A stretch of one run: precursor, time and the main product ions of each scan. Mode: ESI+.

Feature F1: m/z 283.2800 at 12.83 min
95.1281 : 6%; 97.1299 : 4%; 111.1449 : 5%; 135.1346 : 4%; 136.1496 : 4%; 149.1497 : 6%; 150.1409 : 4%; 163.1839 : 5%; 164.1327 : 5%; 178.1640 : 5%; 213.2289 : 5%; 247.3134 : 16%; 248.2975 : 81%; 266.3185 : 100%

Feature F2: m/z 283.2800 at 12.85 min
95.1211 : 5%; 97.1187 : 7%; 109.1212 : 5%; 111.1035 : 4%; 128.1652 : 5%; 135.1510 : 8%; 149.1470 : 7%; 150.1245 : 5%; 163.1201 : 7%; 164.1230 : 5%; 178.1776 : 5%; 248.2997 : 83%; 265.3052 : 42%; 266.3050 : 100%

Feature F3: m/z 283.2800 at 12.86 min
97.1359 : 5%; 135.1501 : 5%; 142.1526 : 4%; 149.1262 : 6%; 150.1664 : 5%; 163.2027 : 5%; 164.1506 : 4%; 178.1713 : 4%; 192.1991 : 4%; 227.2148 : 4%; 247.3114 : 21%; 248.2998 : 76%; 265.3217 : 25%; 266.3252 : 100%

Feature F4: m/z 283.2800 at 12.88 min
97.1349 : 100%; 128.1545 : 58%; 135.1467 : 88%; 136.1685 : 84%; 139.1636 : 51%; 149.1895 : 76%; 150.1719 : 79%; 156.2040 : 52%; 163.2104 : 94%; 178.2043 : 72%; 192.1837 : 66%; 199.2058 : 52%; 213.2455 : 47%; 227.2710 : 48%

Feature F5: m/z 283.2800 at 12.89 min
95.0891 : 5%; 97.1056 : 6%; 109.1467 : 4%; 128.1397 : 4%; 135.1499 : 4%; 136.1525 : 4%; 149.1423 : 6%; 150.1211 : 5%; 163.1559 : 5%; 164.1628 : 5%; 178.1698 : 4%; 247.2763 : 22%; 248.2890 : 80%; 266.3332 : 100%

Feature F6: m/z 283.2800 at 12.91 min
95.1098 : 5%; 125.1461 : 3%; 149.1420 : 5%; 150.1483 : 5%; 163.1784 : 4%; 164.2130 : 5%; 177.1714 : 4%; 178.1601 : 5%; 185.2289 : 3%; 192.1564 : 4%; 247.2900 : 16%; 248.3030 : 81%; 265.3313 : 25%; 266.3132 : 100%

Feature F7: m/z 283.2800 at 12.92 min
109.1428 : 14%; 114.1482 : 12%; 125.1410 : 11%; 128.1442 : 12%; 135.1674 : 14%; 136.1589 : 12%; 149.1862 : 18%; 150.1676 : 19%; 164.2098 : 15%; 177.2055 : 11%; 178.2094 : 13%; 192.2329 : 11%; 227.2831 : 11%; 265.3332 : 100%

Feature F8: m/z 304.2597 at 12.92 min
203.1233 : 43%; 219.2347 : 28%; 229.0777 : 57%; 233.1864 : 25%; 243.0720 : 21%; 246.2733 : 24%; 247.2881 : 100%; 248.0945 : 30%; 258.1983 : 31%; 260.2366 : 23%; 261.2855 : 50%; 272.3017 : 22%; 299.3645 : 29%; 301.3189 : 41%

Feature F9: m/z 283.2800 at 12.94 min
97.1319 : 31%; 121.1372 : 20%; 123.1574 : 21%; 136.1753 : 20%; 149.1463 : 35%; 150.1704 : 40%; 152.1734 : 25%; 163.1675 : 33%; 164.2065 : 43%; 185.1987 : 19%; 199.1741 : 22%; 212.2253 : 20%; 213.2263 : 28%; 247.2992 : 100%

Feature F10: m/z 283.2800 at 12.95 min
111.1255 : 3%; 135.1323 : 6%; 149.1633 : 6%; 150.1683 : 5%; 156.1850 : 4%; 163.1807 : 5%; 164.1855 : 5%; 178.1882 : 4%; 191.1772 : 3%; 213.2234 : 4%; 227.2627 : 4%; 247.2996 : 15%; 248.3045 : 77%; 266.3342 : 100%

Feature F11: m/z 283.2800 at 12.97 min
95.1118 : 5%; 111.1523 : 4%; 114.1313 : 4%; 135.1685 : 5%; 136.1613 : 4%; 149.1520 : 5%; 150.1445 : 5%; 163.1747 : 4%; 164.1570 : 5%; 178.1994 : 4%; 192.1976 : 3%; 199.1846 : 4%; 247.3101 : 18%; 266.3330 : 100%

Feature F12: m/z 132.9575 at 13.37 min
87.1057 : 8%; 88.0495 : 5%; 88.9711 : 100%; 101.0397 : 98%; 105.1229 : 11%

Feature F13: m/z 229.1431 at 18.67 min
101.1361 : 3%; 111.1036 : 7%; 129.1004 : 38%; 141.1847 : 3%; 147.1160 : 45%; 193.1539 : 11%; 197.0248 : 5%; 211.1604 : 100%

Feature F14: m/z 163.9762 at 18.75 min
117.9908 : 20%; 119.0177 : 3%; 131.9406 : 100%; 132.9928 : 4%; 133.9792 : 52%; 135.0546 : 3%; 136.0263 : 4%

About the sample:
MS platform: LTQ Orbitrap Velos (Thermo Scientific)
Study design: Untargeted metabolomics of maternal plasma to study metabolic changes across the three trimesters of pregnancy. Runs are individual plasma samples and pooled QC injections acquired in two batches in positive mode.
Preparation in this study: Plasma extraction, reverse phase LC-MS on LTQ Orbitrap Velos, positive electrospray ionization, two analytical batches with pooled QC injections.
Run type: pooled QC
Data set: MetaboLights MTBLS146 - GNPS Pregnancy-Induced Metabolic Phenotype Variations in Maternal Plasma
